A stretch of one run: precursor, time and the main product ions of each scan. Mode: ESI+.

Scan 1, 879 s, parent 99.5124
strong (>30%): 88.005 97.010
medium (5-30%): 98.006

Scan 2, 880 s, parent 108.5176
strong (>30%): 87.004 96.010 98.013
medium (5-30%): 88.003 97.010 99.019 105.015 106.014
weak (<5%): 86.009 100.000 106.987

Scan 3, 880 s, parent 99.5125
strong (>30%): 88.005 97.010
medium (5-30%): 79.001 87.004 89.005 96.011 98.008
weak (<5%): 92.950

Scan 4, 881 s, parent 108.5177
strong (>30%): 87.003 96.009 98.015
medium (5-30%): 77.999 85.010 86.007 88.022 95.009 97.009 97.029 99.946 105.013 106.016 107.016
weak (<5%): 88.003 89.002

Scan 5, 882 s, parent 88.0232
strong (>30%): 79.015 82.001

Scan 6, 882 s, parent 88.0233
strong (>30%): 86.006 86.507

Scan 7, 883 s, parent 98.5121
strong (>30%): 87.004 96.010
medium (5-30%): 77.999 88.023 97.009
weak (<5%): 86.007 90.949

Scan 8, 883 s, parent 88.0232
strong (>30%): 77.998 86.004

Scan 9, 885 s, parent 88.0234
strong (>30%): 78.001 78.078 86.006

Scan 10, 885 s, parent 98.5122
strong (>30%): 87.004 96.009
medium (5-30%): 97.009
weak (<5%): 90.945 95.014

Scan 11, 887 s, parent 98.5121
strong (>30%): 87.005 96.009
medium (5-30%): 97.010
weak (<5%): 90.947

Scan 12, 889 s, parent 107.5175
strong (>30%): 86.007 87.003 95.012 104.038
medium (5-30%): 88.016 95.028 96.009 97.028

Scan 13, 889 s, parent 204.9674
strong (>30%): 128.951 146.959 160.019 178.057 185.061 190.067 192.038
medium (5-30%): 121.103 125.004 126.970 141.068 153.957 156.980 157.896 163.001 164.950 165.970 172.025 175.043 176.973 178.974 180.838 181.040 181.953 184.964 186.966 187.039 191.053

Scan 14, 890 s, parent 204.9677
strong (>30%): 114.972 116.974 128.952 160.019 163.942 172.029 185.066 192.040 201.092
medium (5-30%): 141.073 142.047 146.960 149.118 154.964 155.010 158.963 163.024 163.114 179.945 181.952 182.012 182.042 184.036 184.964 195.047 199.041 201.012 204.969

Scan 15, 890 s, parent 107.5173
strong (>30%): 77.002 86.007 95.010 96.010
medium (5-30%): 85.942 86.050 86.083 87.005 88.952 94.984 97.009 98.013 104.015

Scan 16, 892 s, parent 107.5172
strong (>30%): 86.008 87.004 88.026 95.011
medium (5-30%): 96.012 97.007

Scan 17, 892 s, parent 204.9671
strong (>30%): 160.019 172.027 192.039 204.969
medium (5-30%): 113.962 114.972 120.081 128.061 128.951 130.076 141.984 144.080 146.022 146.952 159.006 160.054 169.020 169.049 171.043 171.831 175.033 176.014 178.065 181.948 183.032 185.063 186.959 202.065

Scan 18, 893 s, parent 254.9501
strong (>30%): 169.933 213.923 231.933 254.949
medium (5-30%): 136.122 140.914 168.926 168.974 171.966 185.029 197.910 199.905 199.935 201.925 203.936 205.931 212.964 215.908 221.924 226.951 227.943 236.927 243.067 243.960 248.915 250.909 250.939 251.908

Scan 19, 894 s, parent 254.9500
strong (>30%): 169.933 213.921 231.931 254.949
medium (5-30%): 119.964 135.082 145.871 158.994 163.078 174.994 183.910 184.970 185.021 185.857 195.912 201.922 203.944 204.941 212.967 213.949 215.926 228.927 231.012 234.955 236.941 242.932 250.947 252.255

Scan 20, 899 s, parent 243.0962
strong (>30%): 189.056
medium (5-30%): 77.095 95.048 102.044 103.054 105.008 128.064 130.070 131.050 140.875 144.060 155.063 155.088 159.050 159.970 169.066 170.074 171.051 171.084 177.053 177.958 185.060 187.040 201.056 203.072 207.878 212.055 212.086

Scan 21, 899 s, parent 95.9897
strong (>30%): 87.005
medium (5-30%): 78.000 86.007 86.976 90.946

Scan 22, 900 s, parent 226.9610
strong (>30%): 131.048 141.069 146.965 163.940 171.044 181.949 186.957 187.041 204.967 213.058
medium (5-30%): 91.053 103.054 115.053 138.966 142.959 143.963 145.065 145.929 157.063 159.042 159.967 161.944 163.053 175.043 185.055 187.073 201.093 202.976

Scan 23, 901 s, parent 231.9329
strong (>30%): 230.089
medium (5-30%): 90.947 91.054 92.058 105.067 120.052 132.056 148.040 152.135 156.095 158.070 173.053 174.055 176.042 185.971 186.054 186.934 187.037 188.045 206.949 208.948 209.949 211.926 212.919 214.052 226.954 227.978 230.052

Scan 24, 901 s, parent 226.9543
strong (>30%): 91.053 103.055 128.066 159.048 161.970 163.942 171.045 175.042 181.951 186.954 204.967 213.055
medium (5-30%): 90.947 114.970 128.848 131.050 133.031 141.960 143.931 145.932 157.064 157.078 171.080 184.970 185.064 187.042 201.060 211.074

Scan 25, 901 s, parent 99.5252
strong (>30%): 87.004 96.010
medium (5-30%): 77.999 90.947
weak (<5%): 88.023

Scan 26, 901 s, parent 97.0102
strong (>30%): 87.005 90.949
medium (5-30%): 77.037 78.000 78.983 88.003 90.934 92.946 97.008

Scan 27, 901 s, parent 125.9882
strong (>30%): 84.961
medium (5-30%): 86.994 91.945 100.998 102.945 102.968 103.957 107.059 111.933 113.134 116.971 118.967 123.967 124.087

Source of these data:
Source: Citrus sinensis
Instrument: maXis 4G
Preparation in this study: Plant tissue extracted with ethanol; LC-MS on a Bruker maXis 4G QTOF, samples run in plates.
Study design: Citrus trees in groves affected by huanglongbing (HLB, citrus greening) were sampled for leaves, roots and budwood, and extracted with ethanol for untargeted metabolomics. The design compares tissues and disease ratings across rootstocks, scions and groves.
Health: Survivor
Strain: Parson Brown
Genotype: rootstock: Sour Orange
Material: Budwood
Hlb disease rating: 2
Data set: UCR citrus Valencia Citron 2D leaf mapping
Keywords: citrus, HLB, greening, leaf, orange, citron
